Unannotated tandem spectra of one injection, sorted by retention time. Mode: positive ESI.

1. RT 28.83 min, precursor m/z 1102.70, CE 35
'392.26','5'  '485.40','24'  '486.34','18'  '487.30','8'  '505.37','6'  '607.26','7'  '608.38','11'  '647.47','26'  '648.41','24'  '665.31','85'
'666.31','100'  '892.48','16'  '893.41','6'  '971.52','8'  '989.19','7'  '1044.34','38'  '1074.74','6'  '1084.59','47'

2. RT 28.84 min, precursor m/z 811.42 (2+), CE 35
'665.82','6'  '666.60','6'  '679.85','21'  '680.56','30'  '722.40','7'  '723.08','8'  '727.71','4'  '736.59','100'  '737.60','18'  '788.12','16'
'789.01','5'  '793.20','9'  '801.62','4'  '1065.48','7'  '1164.51','16'  '1165.54','11'  '1221.52','7'  '1222.49','5'

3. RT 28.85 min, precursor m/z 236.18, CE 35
'86.09','61'  '87.11','35'  '151.05','10'  '166.09','100'  '221.14','3'

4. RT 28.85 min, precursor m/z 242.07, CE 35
'157.05','54'  '158.19','28'  '171.23','33'  '172.28','55'  '176.18','27'  '198.04','35'  '201.09','97'  '203.96','92'  '213.26','27'  '214.05','72'
'219.06','40'  '224.10','100'  '225.14','59'  '226.50','80'  '228.58','32'  '232.87','43'  '233.89','40'  '237.57','28'

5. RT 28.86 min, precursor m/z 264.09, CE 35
'179.96','4'  '217.98','4'  '235.93','7'  '246.26','5'  '248.03','3'  '248.97','100'

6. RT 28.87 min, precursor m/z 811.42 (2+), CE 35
'665.82','9'  '666.61','8'  '680.10','46'  '681.01','10'  '722.33','8'  '723.09','8'  '727.75','5'  '736.61','100'  '737.51','20'  '788.09','21'
'788.97','6'  '793.14','8'  '801.68','8'  '1065.49','7'  '1164.56','17'  '1165.55','9'  '1221.65','6'  '1222.60','6'

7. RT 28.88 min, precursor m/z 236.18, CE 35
'86.11','54'  '87.13','31'  '151.19','8'  '166.09','100'

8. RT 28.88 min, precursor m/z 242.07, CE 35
'157.15','16'  '166.12','20'  '177.24','38'  '185.23','32'  '198.96','18'  '201.09','69'  '204.00','21'  '206.03','20'  '207.10','15'  '214.08','15'
'218.26','15'  '218.92','14'  '221.64','18'  '223.54','28'  '224.24','100'  '227.01','16'  '232.19','26'  '234.18','15'

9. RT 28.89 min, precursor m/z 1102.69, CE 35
'339.18','8'  '485.26','23'  '486.25','17'  '487.25','10'  '504.28','7'  '607.21','7'  '608.32','6'  '647.25','18'  '648.36','24'  '665.32','100'
'666.38','79'  '892.15','15'  '893.46','6'  '971.49','6'  '989.22','5'  '1044.44','34'  '1083.75','11'  '1084.60','41'

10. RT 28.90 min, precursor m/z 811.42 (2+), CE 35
'665.81','7'  '666.59','7'  '680.06','48'  '681.01','9'  '722.40','8'  '723.09','8'  '727.89','5'  '736.58','100'  '737.47','21'  '788.15','16'
'793.23','8'  '794.12','5'  '801.69','7'  '1065.48','8'  '1164.54','17'  '1165.50','11'  '1221.62','7'  '1222.66','6'

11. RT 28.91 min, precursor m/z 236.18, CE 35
'86.15','58'  '87.21','31'  '151.16','9'  '166.03','100'  '221.07','4'

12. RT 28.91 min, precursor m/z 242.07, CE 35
'102.07','13'  '149.40','10'  '178.13','10'  '185.05','31'  '186.21','20'  '196.28','16'  '198.73','16'  '200.98','100'  '204.03','44'  '206.09','22'
'212.30','15'  '214.45','30'  '217.09','19'  '221.25','11'  '223.55','29'  '224.19','75'  '225.28','13'  '234.19','29'

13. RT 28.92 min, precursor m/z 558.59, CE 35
'456.35','13'  '462.41','88'  '465.41','5'  '466.17','11'  '471.66','100'  '489.02','4'  '503.37','17'  '509.28','8'  '537.17','3'  '537.91','3'
'546.44','12'  '547.22','19'

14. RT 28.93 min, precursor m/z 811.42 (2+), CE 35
'665.78','6'  '666.51','8'  '680.08','45'  '680.99','8'  '722.68','11'  '727.74','4'  '736.60','100'  '737.54','15'  '788.10','13'  '789.07','6'
'793.22','6'  '801.78','6'  '1065.51','7'  '1066.56','4'  '1164.56','19'  '1165.60','11'  '1221.52','6'  '1222.55','4'

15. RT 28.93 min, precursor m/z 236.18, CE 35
'86.12','58'  '87.10','36'  '151.10','8'  '166.10','100'  '221.17','3'

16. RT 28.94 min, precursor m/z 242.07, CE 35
'88.16','7'  '144.21','12'  '163.12','12'  '171.01','8'  '186.37','9'  '198.02','11'  '199.20','16'  '200.93','100'  '205.02','7'  '206.08','23'
'210.18','14'  '210.91','14'  '213.75','7'  '219.11','12'  '222.04','13'  '224.27','44'  '225.19','22'  '232.76','11'

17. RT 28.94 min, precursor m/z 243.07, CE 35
'129.04','14'  '165.15','11'  '171.24','16'  '197.05','27'  '199.13','11'  '199.97','13'  '201.46','17'  '207.19','17'  '211.97','13'  '214.39','17'
'219.12','14'  '222.10','25'  '222.87','44'  '225.16','100'  '233.60','11'  '234.54','12'  '235.37','27'  '243.40','11'

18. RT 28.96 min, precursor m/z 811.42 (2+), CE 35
'666.03','18'  '679.90','53'  '680.63','56'  '722.67','22'  '736.33','100'  '737.06','91'  '737.91','8'  '787.95','25'  '788.59','17'  '793.19','11'
'793.96','9'  '801.77','10'  '994.46','8'  '1065.49','16'  '1164.55','27'  '1165.60','17'  '1221.50','10'  '1222.59','9'

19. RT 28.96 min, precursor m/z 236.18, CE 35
'86.12','60'  '87.23','34'  '151.15','8'  '166.08','100'  '221.11','4'

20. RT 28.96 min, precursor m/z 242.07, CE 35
'102.18','19'  '140.56','16'  '166.10','15'  '169.06','22'  '185.44','19'  '200.98','99'  '202.11','22'  '203.97','17'  '206.37','33'  '213.12','14'
'214.21','16'  '218.93','15'  '221.05','41'  '221.74','17'  '222.86','24'  '224.16','100'  '225.08','30'  '233.24','30'

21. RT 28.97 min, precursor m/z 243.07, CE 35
'149.22','6'  '183.29','9'  '185.33','16'  '186.71','9'  '187.35','7'  '199.15','8'  '200.84','11'  '202.00','28'  '204.48','15'  '212.82','11'
'214.55','6'  '215.19','5'  '225.18','100'  '227.28','16'  '234.37','6'  '235.32','49'  '236.07','9'  '243.06','5'

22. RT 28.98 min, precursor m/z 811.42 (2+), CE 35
'666.12','13'  '680.10','53'  '680.90','8'  '722.72','12'  '727.58','4'  '736.58','100'  '737.50','22'  '788.11','16'  '789.09','4'  '793.11','7'
'793.99','5'  '802.05','6'  '1065.41','7'  '1066.49','4'  '1164.57','17'  '1165.52','7'  '1166.53','4'  '1221.62','7'

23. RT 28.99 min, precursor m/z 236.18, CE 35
'86.15','62'  '87.15','36'  '151.18','7'  '166.09','100'  '221.24','4'

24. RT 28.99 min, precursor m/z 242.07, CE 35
'141.18','21'  '155.35','18'  '167.11','35'  '170.93','21'  '185.26','15'  '189.71','15'  '197.81','19'  '200.94','89'  '206.04','18'  '210.50','25'
'213.31','15'  '219.10','23'  '219.99','19'  '221.06','18'  '221.72','35'  '224.14','100'  '225.06','19'  '232.90','21'

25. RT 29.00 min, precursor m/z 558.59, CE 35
'456.52','9'  '462.40','87'  '465.74','15'  '471.11','10'  '471.77','100'  '497.13','4'  '503.10','10'  '503.81','4'  '509.30','7'  '537.33','4'
'546.43','10'  '547.08','17'

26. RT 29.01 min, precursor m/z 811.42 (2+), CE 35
'665.77','9'  '666.53','8'  '680.10','51'  '681.00','11'  '722.63','13'  '727.77','5'  '736.57','100'  '737.50','16'  '787.74','10'  '788.55','14'
'793.58','8'  '802.10','6'  '994.48','4'  '1065.48','8'  '1164.53','16'  '1165.51','12'  '1221.54','7'  '1222.51','5'

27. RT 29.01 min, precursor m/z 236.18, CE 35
'86.11','60'  '87.13','29'  '151.12','9'  '166.06','100'  '221.27','3'

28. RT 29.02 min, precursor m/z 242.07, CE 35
'144.23','9'  '172.25','10'  '179.11','19'  '181.38','12'  '185.92','14'  '198.52','12'  '200.88','100'  '204.34','18'  '210.30','14'  '211.47','8'
'213.36','21'  '218.67','21'  '221.61','43'  '223.65','13'  '224.26','50'  '229.29','9'  '233.07','34'  '233.94','20'

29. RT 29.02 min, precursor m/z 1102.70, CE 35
'339.33','7'  '485.48','15'  '486.30','18'  '487.34','6'  '607.19','6'  '608.31','7'  '632.60','5'  '647.31','24'  '648.39','32'  '665.31','73'
'666.30','100'  '892.38','9'  '893.42','9'  '971.41','6'  '989.61','7'  '1043.84','8'  '1044.53','23'  '1084.61','41'

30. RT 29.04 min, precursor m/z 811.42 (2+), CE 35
'665.83','8'  '666.53','8'  '680.06','56'  '681.12','9'  '722.35','8'  '723.13','9'  '727.70','6'  '736.57','100'  '737.52','22'  '787.85','9'
'788.60','12'  '793.21','6'  '794.12','5'  '801.66','6'  '1065.52','7'  '1164.53','17'  '1165.55','10'  '1221.54','7'

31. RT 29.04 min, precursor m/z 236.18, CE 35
'86.12','53'  '87.11','26'  '151.07','8'  '166.06','100'  '221.18','3'

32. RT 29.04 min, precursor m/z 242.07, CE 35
'102.19','27'  '116.02','15'  '157.24','14'  '183.86','13'  '185.27','22'  '196.18','14'  '197.22','38'  '198.22','18'  '201.12','29'  '204.09','37'
'212.90','13'  '214.84','18'  '218.78','19'  '221.02','39'  '223.53','36'  '224.27','100'  '229.47','16'  '234.32','38'

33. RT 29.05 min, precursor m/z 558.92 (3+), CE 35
'456.36','8'  '461.92','13'  '462.53','74'  '465.71','13'  '471.21','14'  '471.82','100'  '497.74','4'  '503.15','8'  '503.86','10'  '509.33','11'
'537.62','5'  '543.29','4'  '546.83','26'  '547.80','3'  '583.36','4'  '698.00','5'

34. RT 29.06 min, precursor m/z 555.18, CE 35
'355.01','17'  '355.95','13'  '370.94','23'  '372.11','100'  '491.66','14'  '499.04','16'  '508.85','33'  '512.01','14'  '520.03','15'  '529.53','23'
'534.47','18'  '536.32','35'  '537.21','66'  '538.15','26'  '539.23','21'  '539.99','16'  '543.16','27'  '548.80','42'

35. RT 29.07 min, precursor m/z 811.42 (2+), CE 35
'666.13','22'  '680.11','77'  '680.99','15'  '722.58','19'  '727.73','7'  '736.37','100'  '737.12','85'  '788.16','30'  '793.20','12'  '794.14','7'
'801.77','11'  '994.49','6'  '1065.46','11'  '1164.58','27'  '1165.52','17'  '1166.66','7'  '1221.63','11'  '1222.64','7'

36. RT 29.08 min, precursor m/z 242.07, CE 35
'123.39','15'  '130.20','14'  '142.19','14'  '157.21','24'  '158.00','17'  '165.97','19'  '177.51','13'  '199.18','14'  '200.10','32'  '201.10','67'
'204.16','65'  '206.07','27'  '214.08','22'  '223.19','14'  '224.22','100'  '225.17','21'  '226.50','27'  '233.12','14'

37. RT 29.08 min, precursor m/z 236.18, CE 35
'86.08','53'  '87.10','29'  '151.05','9'  '166.10','100'  '221.20','4'

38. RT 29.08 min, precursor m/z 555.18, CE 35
'355.28','16'  '356.16','27'  '371.03','40'  '372.04','100'  '469.15','21'  '509.01','32'  '509.71','36'  '513.77','28'  '519.66','20'  '522.87','22'
'523.97','14'  '526.21','30'  '536.44','30'  '537.32','20'  '538.37','52'  '542.89','13'  '548.41','60'  '549.05','35'

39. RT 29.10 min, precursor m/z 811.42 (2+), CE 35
'665.84','8'  '666.55','7'  '680.10','49'  '680.98','9'  '722.65','13'  '727.72','5'  '736.59','100'  '737.50','21'  '787.86','10'  '788.63','13'
'793.61','8'  '801.70','4'  '1065.44','8'  '1066.46','4'  '1164.53','17'  '1165.53','9'  '1221.57','7'  '1222.59','4'

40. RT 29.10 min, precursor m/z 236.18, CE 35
'86.13','53'  '87.19','31'  '151.17','9'  '166.07','100'  '221.13','3'

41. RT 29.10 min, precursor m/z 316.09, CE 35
'213.34','13'  '228.05','14'  '256.34','17'  '261.04','50'  '269.76','29'  '270.36','18'  '271.59','20'  '273.10','37'  '274.98','72'  '278.71','14'
'281.12','13'  '288.17','38'  '293.99','31'  '296.03','16'  '297.23','31'  '298.11','100'  '301.18','14'  '308.16','25'

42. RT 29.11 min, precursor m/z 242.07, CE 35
'102.15','21'  '106.95','27'  '109.18','30'  '113.99','21'  '140.14','21'  '157.05','30'  '176.23','21'  '185.11','19'  '196.28','22'  '199.11','19'
'200.40','49'  '201.07','64'  '203.99','62'  '206.05','23'  '210.06','32'  '214.19','54'  '218.73','25'  '224.17','100'

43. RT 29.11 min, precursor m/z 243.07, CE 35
'85.10','24'  '141.98','25'  '144.11','15'  '172.19','14'  '173.20','22'  '183.28','20'  '185.30','20'  '197.26','27'  '198.95','24'  '202.05','24'
'215.55','30'  '221.27','35'  '222.38','43'  '223.92','16'  '225.10','100'  '227.99','22'  '233.95','37'  '235.16','59'

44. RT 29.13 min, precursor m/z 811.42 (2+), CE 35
'666.09','14'  '680.12','51'  '680.99','10'  '722.63','13'  '727.72','4'  '736.59','100'  '737.50','18'  '787.87','11'  '788.60','13'  '793.19','6'
'794.07','5'  '801.85','8'  '1065.50','8'  '1066.61','4'  '1164.59','17'  '1165.62','11'  '1221.55','6'  '1222.62','6'

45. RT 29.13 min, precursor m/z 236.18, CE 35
'86.15','52'  '87.17','30'  '151.07','8'  '166.13','100'  '221.14','5'

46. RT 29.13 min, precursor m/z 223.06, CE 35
'207.04','100'  '208.97','7'

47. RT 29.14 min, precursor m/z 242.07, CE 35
'139.99','13'  '157.09','22'  '169.14','14'  '185.15','15'  '196.33','22'  '198.94','20'  '200.86','80'  '204.06','15'  '206.23','34'  '210.19','13'
'213.18','20'  '214.20','19'  '221.57','40'  '224.17','100'  '225.21','23'  '226.12','14'  '233.13','20'  '242.12','21'

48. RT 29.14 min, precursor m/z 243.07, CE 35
'84.82','13'  '90.90','16'  '145.14','27'  '167.17','14'  '173.11','16'  '196.39','14'  '200.20','25'  '202.02','72'  '209.06','32'  '215.06','30'
'219.41','15'  '221.30','55'  '222.63','52'  '224.56','26'  '225.17','100'  '226.15','15'  '228.23','13'  '235.25','57'

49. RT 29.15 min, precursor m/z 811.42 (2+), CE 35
'665.82','11'  '666.54','14'  '679.82','49'  '680.55','50'  '722.64','20'  '727.65','8'  '736.33','88'  '737.02','100'  '788.14','29'  '789.10','9'
'793.16','15'  '794.12','14'  '801.70','11'  '994.46','7'  '1065.41','10'  '1164.55','27'  '1165.57','18'  '1221.57','10'

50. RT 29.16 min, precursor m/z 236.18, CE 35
'86.14','61'  '87.13','32'  '151.12','7'  '166.08','100'

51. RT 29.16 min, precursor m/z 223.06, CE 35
'207.05','100'  '209.01','7'

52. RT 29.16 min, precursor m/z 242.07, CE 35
'88.15','17'  '102.29','14'  '115.27','11'  '120.46','19'  '127.24','11'  '200.08','23'  '200.91','100'  '203.96','10'  '204.86','16'  '206.06','14'
'214.12','17'  '221.09','19'  '221.79','19'  '224.12','70'  '225.32','28'  '227.25','10'  '229.10','19'  '233.13','15'

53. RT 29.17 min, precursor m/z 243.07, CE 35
'144.16','11'  '161.24','9'  '173.13','18'  '197.24','19'  '199.35','13'  '201.13','15'  '202.18','26'  '207.21','13'  '209.19','8'  '213.11','13'
'214.11','9'  '219.81','10'  '220.55','13'  '222.61','26'  '223.70','33'  '225.09','100'  '234.36','27'  '235.47','39'

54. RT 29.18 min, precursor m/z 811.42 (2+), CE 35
'666.11','23'  '680.09','66'  '680.95','17'  '722.70','18'  '727.63','7'  '736.30','79'  '737.04','100'  '788.15','26'  '788.90','7'  '793.25','10'
'794.14','7'  '801.74','11'  '994.51','7'  '1065.52','11'  '1164.57','23'  '1165.57','14'  '1221.51','10'  '1222.58','9'

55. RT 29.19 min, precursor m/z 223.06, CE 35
'207.01','100'  '208.96','6'

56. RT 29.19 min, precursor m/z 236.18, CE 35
'86.15','56'  '87.14','33'  '151.10','9'  '166.14','100'

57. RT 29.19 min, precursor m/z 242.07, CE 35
'85.17','10'  '134.96','10'  '175.96','10'  '186.10','14'  '196.10','14'  '200.14','27'  '200.96','69'  '204.00','20'  '205.87','20'  '211.94','26'
'218.89','13'  '221.31','51'  '223.47','100'  '224.16','51'  '225.30','10'  '229.95','11'  '232.78','11'  '234.95','10'

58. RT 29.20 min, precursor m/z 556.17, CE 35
'369.96','12'  '371.17','15'  '372.89','30'  '434.78','13'  '492.55','12'  '509.72','57'  '510.79','18'  '512.04','20'  '514.82','27'  '523.51','14'
'525.76','12'  '527.30','18'  '537.43','33'  '538.33','100'  '539.26','25'  '540.96','77'  '541.97','21'  '549.66','24'

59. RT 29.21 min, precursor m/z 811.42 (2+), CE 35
'666.01','15'  '680.13','47'  '681.00','10'  '722.66','14'  '736.59','100'  '737.53','20'  '787.84','12'  '788.66','14'  '793.66','7'  '801.94','9'
'994.46','5'  '1065.44','7'  '1066.50','5'  '1164.55','19'  '1165.54','13'  '1166.54','4'  '1221.54','8'  '1222.64','5'

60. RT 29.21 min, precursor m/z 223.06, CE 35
'207.05','100'  '208.95','8'

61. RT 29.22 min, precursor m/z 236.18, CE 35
'86.10','66'  '87.12','37'  '151.14','7'  '166.10','100'  '221.07','4'

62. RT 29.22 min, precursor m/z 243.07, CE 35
'77.09','18'  '105.08','10'  '143.08','13'  '187.18','15'  '197.15','14'  '198.95','22'  '201.08','74'  '202.00','15'  '206.98','11'  '222.22','21'
'222.83','18'  '223.96','13'  '225.24','100'  '226.15','11'  '227.25','12'  '230.69','14'  '234.96','45'  '235.60','34'

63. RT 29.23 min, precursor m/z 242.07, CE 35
'102.25','9'  '109.32','23'  '130.28','11'  '182.17','22'  '197.30','17'  '200.88','100'  '204.06','26'  '206.12','27'  '207.21','11'  '221.07','24'
'221.71','17'  '223.07','15'  '224.16','64'  '225.38','10'  '229.03','22'  '232.83','18'  '233.77','16'  '234.52','24'

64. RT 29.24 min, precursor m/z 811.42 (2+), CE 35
'666.09','13'  '679.77','29'  '680.52','31'  '722.64','15'  '728.29','4'  '736.61','100'  '737.49','24'  '788.13','18'  '788.90','4'  '793.61','8'
'801.74','6'  '994.44','4'  '1065.51','8'  '1066.57','4'  '1164.53','16'  '1165.59','13'  '1221.57','6'  '1222.54','4'

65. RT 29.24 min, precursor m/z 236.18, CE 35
'86.10','59'  '87.10','31'  '151.13','9'  '166.11','100'  '221.04','3'

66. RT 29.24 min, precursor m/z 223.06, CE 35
'207.06','100'  '208.97','7'

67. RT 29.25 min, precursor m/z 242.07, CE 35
'109.02','33'  '144.29','37'  '157.07','22'  '168.07','38'  '190.14','38'  '198.10','45'  '199.08','31'  '200.36','31'  '201.03','76'  '204.04','63'
'210.03','20'  '213.82','36'  '214.49','23'  '218.81','31'  '219.84','41'  '221.44','42'  '222.85','23'  '224.19','100'

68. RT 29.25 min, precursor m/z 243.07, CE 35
'77.09','9'  '83.32','9'  '95.20','9'  '121.29','11'  '130.91','21'  '154.48','12'  '187.11','11'  '196.99','22'  '201.98','19'  '211.08','19'
'213.60','14'  '214.86','22'  '219.81','24'  '220.90','24'  '225.06','100'  '226.24','14'  '227.70','9'  '234.93','98'

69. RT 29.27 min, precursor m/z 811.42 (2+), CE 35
'665.96','13'  '666.85','5'  '680.09','58'  '681.12','10'  '722.64','13'  '727.66','4'  '736.60','100'  '737.59','22'  '787.85','13'  '788.74','14'
'793.14','6'  '801.75','9'  '994.42','4'  '1065.55','9'  '1164.52','15'  '1165.57','13'  '1221.57','7'  '1222.56','5'

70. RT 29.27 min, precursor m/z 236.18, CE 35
'86.09','54'  '87.17','33'  '151.18','7'  '166.10','100'  '221.12','3'

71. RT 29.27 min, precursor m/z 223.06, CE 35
'207.05','100'  '209.12','6'

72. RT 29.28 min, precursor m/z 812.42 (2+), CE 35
'666.75','13'  '680.25','23'  '681.10','60'  '723.17','12'  '723.87','7'  '728.83','9'  '737.14','100'  '737.98','55'  '789.14','23'  '794.83','8'
'803.23','7'  '1066.50','5'  '1067.55','6'  '1164.56','5'  '1165.49','10'  '1166.57','19'  '1167.53','8'  '1223.73','8'

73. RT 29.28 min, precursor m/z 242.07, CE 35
'130.23','17'  '157.12','17'  '166.15','18'  '168.27','13'  '175.97','19'  '196.17','11'  '198.05','20'  '199.21','14'  '200.40','39'  '201.11','100'
'203.95','21'  '206.24','17'  '221.48','81'  '224.15','95'  '226.50','12'  '229.93','25'  '232.76','33'  '234.62','21'

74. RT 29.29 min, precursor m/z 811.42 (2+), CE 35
'666.04','11'  '679.76','17'  '680.48','42'  '681.45','4'  '722.71','15'  '736.62','100'  '737.48','33'  '787.81','7'  '788.66','21'  '793.15','7'
'793.98','5'  '802.10','8'  '1065.50','7'  '1066.54','5'  '1164.55','12'  '1165.54','12'  '1221.74','5'  '1222.61','5'

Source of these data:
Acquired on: LTQ-FT (Thermo Fisher Scientific)
Sample: blank injection
Study: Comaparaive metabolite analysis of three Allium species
